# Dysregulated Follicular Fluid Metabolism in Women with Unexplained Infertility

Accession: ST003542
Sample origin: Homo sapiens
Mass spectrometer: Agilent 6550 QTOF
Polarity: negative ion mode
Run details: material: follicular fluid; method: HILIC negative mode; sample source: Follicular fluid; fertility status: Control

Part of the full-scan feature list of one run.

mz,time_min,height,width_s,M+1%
292.8902,14.24,1.2e3,31,-
435.0824,14.24,1.2e3,19,-
267.0637,14.29,9.4e3,24,13
365.2666,14.29,2.9e3,22,-
345.0867,14.29,2.4e3,24,-
216.0335,14.29,1.8e3,21,-
194.9457,14.29,1.5e3,28,-
314.9653,14.29,1.4e3,20,-
643.2403,14.29,1.2e3,22,29
465.3565,14.29,1.1e3,22,-
481.2810,14.29,1.1e3,19,-
252.9972,14.29,1.1e3,26,-
448.3042,14.35,1.9e4,19,26
343.9929,14.35,1.6e4,22,-
395.1884,14.35,1.1e4,19,20
215.0489,14.35,8.4e3,28,-
179.0507,14.35,4.1e3,21,15
291.0275,14.35,4.0e3,18,13
413.1964,14.35,3.7e3,26,31
325.0161,14.35,3.5e3,24,-
127.0385,14.35,3.4e3,24,-
311.1679,14.35,3.3e3,22,22
297.1502,14.35,2.2e3,21,-
353.1999,14.35,2.1e3,22,-
267.1219,14.35,2.0e3,22,-
311.2208,14.35,1.9e3,22,-
317.0921,14.35,1.8e3,18,-
153.0540,14.35,1.7e3,28,-
195.0990,14.35,1.7e3,16,-
484.2819,14.35,1.5e3,19,39
275.0179,14.35,1.5e3,27,-
327.0092,14.35,1.3e3,18,-
463.3407,14.35,1.2e3,22,-
265.1472,14.35,1.2e3,26,-
397.2240,14.35,1.2e3,21,-
437.3266,14.35,1.2e3,24,-
178.0496,14.41,4.0e4,34,11
174.0392,14.41,1.3e4,126,-
110.9864,14.41,5.2e3,12,-
134.0596,14.41,4.8e3,36,-
